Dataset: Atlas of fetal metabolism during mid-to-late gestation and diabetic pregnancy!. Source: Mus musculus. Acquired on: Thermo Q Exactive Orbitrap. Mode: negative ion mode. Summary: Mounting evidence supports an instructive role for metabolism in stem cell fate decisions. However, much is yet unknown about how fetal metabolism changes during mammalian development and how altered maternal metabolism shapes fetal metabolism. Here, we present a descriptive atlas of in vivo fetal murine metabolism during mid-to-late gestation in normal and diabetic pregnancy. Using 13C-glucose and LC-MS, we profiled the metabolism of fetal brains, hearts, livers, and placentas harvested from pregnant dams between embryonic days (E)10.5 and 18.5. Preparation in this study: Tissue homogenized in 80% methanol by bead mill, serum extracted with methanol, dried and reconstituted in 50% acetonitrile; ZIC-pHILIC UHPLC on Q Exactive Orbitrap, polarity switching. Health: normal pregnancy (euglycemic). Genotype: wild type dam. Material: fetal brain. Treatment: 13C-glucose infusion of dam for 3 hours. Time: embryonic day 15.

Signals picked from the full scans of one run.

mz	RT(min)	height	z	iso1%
364.956	9.39	2.2e4	-	-
523.054	9.44	1.3e5	-	-
361.006	9.44	8.9e4	-	-
135.023	9.44	6.0e4	-	-
283.524	9.44	5.9e4	-	-
135.012	9.44	5.5e4	-	-
304.981	9.44	4.3e4	-	-
79.955	9.44	3.8e4	-	-
285.029	9.44	3.2e4	-	-
307.150	9.44	2.4e4	-	-
237.090	9.44	1.9e4	-	-
449.031	9.50	8.1e4	-	-
293.968	9.50	8.0e4	-	-
178.902	9.50	4.5e4	-	-
135.039	9.50	3.4e4	-	-
701.938	9.50	3.3e4	-	-
182.979	9.50	3.0e4	-	-
126.001	9.50	2.9e4	-	-
139.013	9.50	2.8e4	-	-
665.211	9.50	2.7e4	-	-
183.003	9.50	2.5e4	-	-
74.023	9.50	1.7e4	-	-
338.987	9.55	1.0e5	-	-
723.907	9.55	7.7e4	-	-
546.499	9.55	4.6e4	-	-
717.072	9.55	2.3e4	-	-
236.172	9.55	1.7e4	-	-
155.106	9.55	1.6e4	-	-
545.965	9.60	2.0e5	1	25
284.977	9.60	1.6e5	2	25
276.979	9.60	1.6e5	2	30
565.958	9.60	1.5e5	2	35
543.932	9.60	1.4e5	1	17
570.960	9.60	1.3e5	1	30
500.969	9.60	1.2e5	-	-
158.923	9.60	1.0e5	-	-
536.066	9.60	8.9e4	-	-
770.467	9.60	8.9e4	2	65
511.001	9.60	6.9e4	-	-
524.958	9.60	6.8e4	-	-
264.973	9.60	5.5e4	-	-
346.054	9.60	5.3e4	-	-
126.497	9.60	4.6e4	-	-
583.962	9.60	4.5e4	-	-
323.027	9.60	4.5e4	-	-
535.944	9.60	4.4e4	2	56
312.462	9.60	4.2e4	-	-
509.945	9.60	3.6e4	-	-
272.479	9.60	3.4e4	-	-
641.908	9.60	2.7e4	-	-
561.942	9.60	2.7e4	-	-
584.934	9.60	2.5e4	-	-
841.431	9.60	2.4e4	-	-
158.918	9.60	2.3e4	-	-
819.454	9.60	2.0e4	-	-
277.978	9.60	1.7e4	-	-
246.960	9.60	1.7e4	-	-
90.970	9.66	2.0e5	-	-
528.455	9.66	1.3e5	1	34
271.998	9.66	1.0e5	-	-
506.015	9.66	8.9e4	-	-
781.454	9.66	8.1e4	2	67
175.034	9.66	8.0e4	-	-
392.901	9.66	7.2e4	-	-
308.976	9.66	7.2e4	-	-
465.473	9.66	5.4e4	-	-
559.904	9.66	4.7e4	-	-
134.959	9.66	4.6e4	-	-
271.463	9.66	4.2e4	-	-
252.991	9.66	4.0e4	-	-
830.442	9.66	3.9e4	1	64
480.968	9.66	3.6e4	-	-
264.979	9.66	3.3e4	-	-
663.021	9.66	3.3e4	-	-
176.038	9.66	3.1e4	-	-
587.975	9.66	2.9e4	-	-
638.004	9.66	2.9e4	-	-
456.019	9.66	2.8e4	-	-
200.992	9.66	2.8e4	-	-
286.477	9.66	2.7e4	-	-
263.488	9.66	2.6e4	-	-
792.441	9.66	2.6e4	-	-
789.441	9.66	2.4e4	-	-
263.459	9.66	2.4e4	-	-
668.974	9.66	2.2e4	-	-
157.060	9.66	1.7e4	-	-
254.990	9.71	1.9e5	-	-
264.038	9.71	1.5e5	-	-
549.935	9.71	1.2e5	1	29
282.027	9.71	1.1e5	-	-
467.042	9.71	1.0e5	1	29
766.014	9.71	9.4e4	1	41
317.097	9.71	8.8e4	-	-
576.945	9.71	8.7e4	2	64
519.049	9.71	8.6e4	-	-
296.006	9.71	6.7e4	-	-
360.008	9.71	6.1e4	-	-
748.052	9.71	4.2e4	-	-
787.985	9.71	3.9e4	-	-
646.983	9.71	3.9e4	2	77
416.964	9.71	3.8e4	-	-
769.024	9.71	2.6e4	-	-
772.034	9.71	2.5e4	-	-
424.975	9.71	2.3e4	-	-
313.033	9.71	2.0e4	-	-
558.908	9.71	1.8e4	-	-
336.998	9.71	1.8e4	-	-
158.080	9.71	1.3e4	-	-
182.954	9.76	7.3e4	-	-
373.098	9.76	4.6e4	-	-
742.064	9.76	4.5e4	-	-
587.935	9.76	3.5e4	-	-
770.025	9.76	2.9e4	-	-
160.960	9.76	2.9e4	-	-
260.124	9.76	2.3e4	-	-
460.177	9.76	2.0e4	-	-
647.912	9.81	6.1e4	-	-
393.005	9.81	5.5e4	-	-
407.051	9.81	4.9e4	-	-
339.034	9.81	4.1e4	-	-
538.946	9.81	3.5e4	2	60
349.052	9.81	3.4e4	-	-
262.961	9.81	3.1e4	-	-
294.027	9.81	3.0e4	-	-
126.029	9.81	2.2e4	-	-
378.979	9.81	2.1e4	-	-
341.107	9.81	2.1e4	-	-
281.003	9.81	1.6e4	-	-
288.130	9.81	1.6e4	-	-
500.080	9.86	7.2e4	1	41
566.120	9.86	7.1e4	1	55
569.130	9.86	5.9e4	-	-
274.139	9.86	4.7e4	-	-
316.032	9.86	4.3e4	-	-
149.007	9.86	2.7e4	-	-
243.062	9.86	2.2e4	-	-
565.913	9.86	1.9e4	-	-
302.146	9.86	1.8e4	-	-
511.102	9.92	2.0e5	1	20
461.025	9.92	1.9e5	-	-
443.014	9.92	1.1e5	-	-
415.518	9.92	8.2e4	-	-
403.007	9.92	7.2e4	-	-
810.075	9.92	7.1e4	-	-
513.119	9.92	7.0e4	-	-
832.047	9.92	6.5e4	-	-
545.146	9.92	5.4e4	-	-
200.055	9.92	4.3e4	-	-
261.071	9.92	3.7e4	-	-
130.533	9.92	3.5e4	-	-
443.095	9.92	3.4e4	-	-
479.035	9.92	3.0e4	-	-
341.029	9.92	2.6e4	-	-
643.113	9.92	2.0e4	-	-
615.256	9.92	1.6e4	-	-
187.994	9.97	1.5e5	-	-
495.108	9.97	1.2e5	1	24
288.082	9.97	1.2e5	-	-
423.040	9.97	1.1e5	-	-
459.063	9.97	6.6e4	-	-
347.045	9.97	5.0e4	-	-
475.084	9.97	4.9e4	-	-
629.154	9.97	4.4e4	-	-
129.041	9.97	4.0e4	-	-
121.518	9.97	3.8e4	-	-
108.036	9.97	3.7e4	-	-
444.100	9.97	3.5e4	-	-
75.771	9.97	3.2e4	-	-
244.045	9.97	3.1e4	-	-
514.168	9.97	2.8e4	-	-
521.017	9.97	2.3e4	-	-
282.961	9.97	2.2e4	-	-
155.044	9.97	2.1e4	-	-
156.028	9.97	2.0e4	-	-
122.023	9.97	1.6e4	-	-
168.979	10.02	7.1e4	-	-
338.064	10.02	5.7e4	-	-
303.023	10.02	5.6e4	-	-
263.040	10.02	2.4e4	-	-
156.065	10.02	2.1e4	-	-
303.117	10.02	2.0e4	-	-
330.021	10.02	1.8e4	-	-
195.006	10.02	1.7e4	-	-
172.023	10.02	1.1e4	-	-
629.527	10.08	2.3e4	-	-
387.043	10.08	1.9e4	-	-
250.143	10.08	1.8e4	-	-
211.995	10.08	1.7e4	-	-
166.021	10.08	1.6e4	-	-
112.997	10.08	1.4e4	-	-
569.548	10.14	1.1e5	2	54
271.056	10.14	1.1e5	-	-
580.538	10.14	4.8e4	2	66
182.929	10.14	3.1e4	-	-
618.535	10.14	3.0e4	2	65
259.011	10.14	1.8e4	-	-
864.638	10.14	1.7e4	-	-
148.060	10.14	1.5e4	-	-
306.065	10.19	1.8e5	2	31
667.061	10.19	1.8e5	1	40
